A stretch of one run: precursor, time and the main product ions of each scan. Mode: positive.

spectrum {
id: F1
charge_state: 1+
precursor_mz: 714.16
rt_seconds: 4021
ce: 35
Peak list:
  [260.00,5]
  [261.10,4]
  [331.18,3]
  [344.04,10]
  [345.08,9]
  [346.08,9]
  [353.07,9]
  [354.09,8]
  [355.03,8]
  [359.06,89]
  [360.12,100]
  [361.06,99]
  [362.09,28]
}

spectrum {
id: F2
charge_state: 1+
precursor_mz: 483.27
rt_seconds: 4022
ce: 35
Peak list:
  [144.17,37]
  [253.09,19]
  [273.35,22]
  [287.28,31]
  [289.12,23]
  [297.12,37]
  [309.34,36]
  [311.31,36]
  [327.16,22]
  [329.17,23]
  [333.32,25]
  [368.30,58]
  [385.24,19]
  [398.47,17]
  [436.94,42]
  [442.15,22]
  [445.42,17]
  [455.62,21]
  [465.07,90]
  [465.70,45]
  [467.01,23]
  [469.03,100]
}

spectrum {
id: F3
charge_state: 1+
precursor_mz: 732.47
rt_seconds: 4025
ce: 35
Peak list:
  [280.40,23]
  [299.18,20]
  [380.98,75]
  [474.24,31]
  [544.51,26]
  [570.41,22]
  [609.26,24]
  [633.47,35]
  [645.25,39]
  [654.21,20]
  [655.22,21]
  [674.18,18]
  [686.04,25]
  [692.32,38]
  [696.81,23]
  [699.01,89]
  [699.78,28]
  [700.41,76]
  [703.35,24]
  [714.18,100]
  [715.33,35]
  [723.30,38]
}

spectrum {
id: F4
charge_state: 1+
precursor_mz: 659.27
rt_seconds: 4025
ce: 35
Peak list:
  [583.33,5]
  [609.22,23]
  [627.15,100]
  [641.21,100]
}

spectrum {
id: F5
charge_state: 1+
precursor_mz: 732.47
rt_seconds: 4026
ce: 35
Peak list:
  [375.20,13]
  [381.05,100]
  [544.39,7]
  [570.29,4]
  [647.12,3]
  [656.82,5]
  [687.36,3]
  [696.78,6]
  [700.24,8]
  [714.38,13]
  [715.21,13]
}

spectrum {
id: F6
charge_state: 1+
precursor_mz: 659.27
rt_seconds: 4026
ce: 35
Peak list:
  [584.34,4]
  [610.19,19]
  [628.13,85]
  [642.15,100]
}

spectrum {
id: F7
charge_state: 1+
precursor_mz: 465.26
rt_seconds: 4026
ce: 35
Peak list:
  [166.78,4]
  [244.88,3]
  [255.21,4]
  [306.97,4]
  [311.29,50]
  [326.81,3]
  [338.38,4]
  [366.99,4]
  [370.27,3]
  [420.55,4]
  [427.45,16]
  [437.07,7]
  [447.22,100]
  [448.32,4]
  [449.59,5]
  [451.44,5]
}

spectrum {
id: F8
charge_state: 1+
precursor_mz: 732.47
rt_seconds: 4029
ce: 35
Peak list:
  [263.24,12]
  [351.06,11]
  [357.28,27]
  [381.08,16]
  [385.24,14]
  [408.41,20]
  [456.66,20]
  [528.65,12]
  [576.13,12]
  [577.38,39]
  [608.05,15]
  [609.10,13]
  [611.07,19]
  [642.29,27]
  [643.97,12]
  [687.44,13]
  [697.04,28]
  [699.52,51]
  [700.37,100]
  [713.17,19]
  [714.37,75]
  [715.44,13]
}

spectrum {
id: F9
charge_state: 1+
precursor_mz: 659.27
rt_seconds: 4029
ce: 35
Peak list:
  [583.37,4]
  [609.18,21]
  [627.18,83]
  [641.20,100]
}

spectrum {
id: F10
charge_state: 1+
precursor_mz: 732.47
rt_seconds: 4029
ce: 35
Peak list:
  [289.43,6]
  [345.25,9]
  [351.13,5]
  [375.21,19]
  [381.13,100]
  [391.08,4]
  [445.26,6]
  [457.60,4]
  [501.46,5]
  [504.27,4]
  [579.34,6]
  [587.40,4]
  [611.28,6]
  [613.41,5]
  [683.51,8]
  [686.87,7]
  [688.40,6]
  [700.35,26]
  [701.29,10]
  [707.72,8]
  [714.43,48]
  [715.51,7]
}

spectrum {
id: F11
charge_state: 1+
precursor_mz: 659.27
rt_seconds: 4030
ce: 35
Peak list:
  [609.52,4]
  [610.24,14]
  [627.48,17]
  [628.19,59]
  [641.42,20]
  [642.23,100]
}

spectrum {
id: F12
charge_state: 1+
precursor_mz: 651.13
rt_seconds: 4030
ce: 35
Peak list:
  [314.05,11]
  [323.13,4]
  [329.09,100]
}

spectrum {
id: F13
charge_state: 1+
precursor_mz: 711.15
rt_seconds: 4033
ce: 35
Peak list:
  [260.06,4]
  [329.14,3]
  [344.11,11]
  [353.07,10]
  [359.08,100]
}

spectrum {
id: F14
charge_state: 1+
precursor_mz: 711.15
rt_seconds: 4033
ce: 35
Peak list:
  [260.07,4]
  [329.08,5]
  [344.08,9]
  [353.08,11]
  [359.11,100]
  [360.12,6]
}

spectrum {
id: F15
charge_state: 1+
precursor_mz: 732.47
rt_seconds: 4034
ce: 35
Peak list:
  [224.91,4]
  [308.39,5]
  [313.19,4]
  [314.93,5]
  [359.34,4]
  [366.38,4]
  [375.26,12]
  [381.05,100]
  [448.79,5]
  [507.29,5]
  [525.25,4]
  [544.24,4]
  [603.95,5]
  [611.51,8]
  [635.95,5]
  [641.40,4]
  [696.58,7]
  [700.45,8]
  [701.26,7]
  [714.43,15]
  [715.34,16]
  [716.81,8]
}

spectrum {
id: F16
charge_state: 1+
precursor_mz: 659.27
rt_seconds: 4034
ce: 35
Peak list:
  [610.28,15]
  [624.38,3]
  [627.68,23]
  [628.28,44]
  [641.45,20]
  [642.24,100]
}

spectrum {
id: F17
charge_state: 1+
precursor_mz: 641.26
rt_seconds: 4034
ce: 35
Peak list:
  [351.13,4]
  [488.19,8]
  [520.31,10]
  [565.23,6]
  [581.23,7]
  [591.28,6]
  [609.14,100]
  [623.29,5]
}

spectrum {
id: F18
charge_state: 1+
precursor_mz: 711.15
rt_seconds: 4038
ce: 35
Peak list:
  [260.12,4]
  [344.08,10]
  [353.02,9]
  [359.10,100]
}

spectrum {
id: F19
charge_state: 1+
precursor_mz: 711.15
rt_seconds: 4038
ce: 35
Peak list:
  [260.07,4]
  [329.12,5]
  [344.09,8]
  [353.06,11]
  [359.09,100]
  [360.10,10]
}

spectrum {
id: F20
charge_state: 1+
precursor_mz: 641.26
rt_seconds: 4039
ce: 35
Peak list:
  [488.31,10]
  [520.32,12]
  [565.29,3]
  [581.31,3]
  [609.13,100]
  [623.22,5]
}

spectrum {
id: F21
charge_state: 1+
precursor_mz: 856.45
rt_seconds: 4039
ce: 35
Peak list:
  [261.27,15]
  [352.88,43]
  [389.43,20]
  [456.10,17]
  [457.43,8]
  [458.97,18]
  [497.18,100]
  [514.92,13]
  [527.76,7]
  [529.09,8]
  [659.25,76]
  [662.17,8]
  [676.73,24]
  [694.67,10]
  [699.13,19]
  [737.05,8]
  [739.24,11]
  [774.58,41]
  [777.20,18]
  [818.18,17]
  [821.18,83]
  [838.63,49]
}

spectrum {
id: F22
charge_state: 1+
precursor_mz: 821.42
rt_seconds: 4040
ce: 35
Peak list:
  [261.17,21]
  [301.18,11]
  [323.29,14]
  [327.16,11]
  [335.22,57]
  [337.28,20]
  [351.32,17]
  [363.64,9]
  [369.28,41]
  [375.32,18]
  [377.40,25]
  [387.37,11]
  [405.18,12]
  [419.21,24]
  [431.32,12]
  [443.41,96]
  [461.33,100]
  [479.15,75]
  [497.20,45]
  [640.63,9]
  [641.28,17]
  [803.43,10]
}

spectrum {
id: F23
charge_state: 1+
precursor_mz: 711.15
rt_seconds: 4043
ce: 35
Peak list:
  [260.03,4]
  [344.08,10]
  [353.03,10]
  [359.04,100]
}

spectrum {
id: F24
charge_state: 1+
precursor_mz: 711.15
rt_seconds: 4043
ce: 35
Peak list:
  [260.05,4]
  [329.15,3]
  [344.07,9]
  [353.03,10]
  [359.09,100]
  [360.09,11]
}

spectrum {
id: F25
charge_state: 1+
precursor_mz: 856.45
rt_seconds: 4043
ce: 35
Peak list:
  [261.32,18]
  [288.31,8]
  [325.03,15]
  [335.25,13]
  [353.23,64]
  [354.90,9]
  [497.37,84]
  [514.86,16]
  [584.89,10]
  [641.34,10]
  [659.37,24]
  [668.39,9]
  [676.94,15]
  [694.53,10]
  [717.33,9]
  [719.99,9]
  [774.19,28]
  [793.01,36]
  [810.98,16]
  [821.10,100]
  [837.55,20]
  [838.55,20]
}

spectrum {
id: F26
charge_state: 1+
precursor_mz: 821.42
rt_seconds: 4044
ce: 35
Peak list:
  [261.31,14]
  [303.30,11]
  [309.30,12]
  [315.25,11]
  [333.36,11]
  [335.31,54]
  [341.21,11]
  [345.36,14]
  [351.27,35]
  [369.21,52]
  [377.25,31]
  [387.47,14]
  [401.27,14]
  [405.36,15]
  [419.26,25]
  [425.34,23]
  [443.27,94]
  [461.33,100]
  [479.25,87]
  [497.31,56]
  [641.17,36]
  [802.90,12]
}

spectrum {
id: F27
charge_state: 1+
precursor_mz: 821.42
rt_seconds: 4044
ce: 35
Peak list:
  [261.27,32]
  [334.69,21]
  [335.35,35]
  [336.26,23]
  [351.33,17]
  [369.33,25]
  [370.42,24]
  [377.27,41]
  [387.30,46]
  [406.22,26]
  [419.18,20]
  [443.38,69]
  [444.30,57]
  [461.28,90]
  [462.26,48]
  [479.28,100]
  [480.24,68]
  [497.33,91]
  [498.31,50]
  [641.08,20]
  [642.01,17]
  [660.32,19]
}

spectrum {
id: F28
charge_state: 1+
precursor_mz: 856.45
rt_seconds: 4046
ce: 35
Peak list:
  [261.27,9]
  [335.35,31]
  [353.19,100]
  [375.11,14]
  [405.37,9]
  [449.24,10]
  [457.37,8]
  [467.49,9]
  [497.23,75]
  [515.14,12]
  [570.99,8]
  [580.47,17]
  [653.29,8]
  [659.41,29]
  [693.58,9]
  [746.96,9]
  [811.12,15]
  [820.60,12]
  [821.35,43]
  [824.16,14]
  [837.97,17]
  [839.12,19]
}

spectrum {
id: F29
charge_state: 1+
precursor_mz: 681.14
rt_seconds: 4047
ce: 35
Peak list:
  [260.12,3]
  [314.07,15]
  [329.10,100]
  [353.00,4]
}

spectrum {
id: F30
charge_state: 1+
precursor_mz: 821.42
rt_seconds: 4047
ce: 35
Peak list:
  [261.16,11]
  [315.29,10]
  [323.16,11]
  [335.27,40]
  [341.31,11]
  [345.19,11]
  [351.21,33]
  [353.34,12]
  [365.28,9]
  [369.22,32]
  [377.20,25]
  [387.35,15]
  [389.40,15]
  [419.26,19]
  [425.17,11]
  [443.33,63]
  [461.28,82]
  [479.26,100]
  [497.20,69]
  [641.12,23]
  [659.29,13]
  [803.42,8]
}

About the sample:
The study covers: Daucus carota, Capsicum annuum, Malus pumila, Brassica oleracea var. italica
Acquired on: LTQ-FT (Thermo Fisher Scientific)
Sample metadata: tissue: shoot; isolate: KDRI2022_SE62_KP013; organism: Spinacia oleracea
Dataset: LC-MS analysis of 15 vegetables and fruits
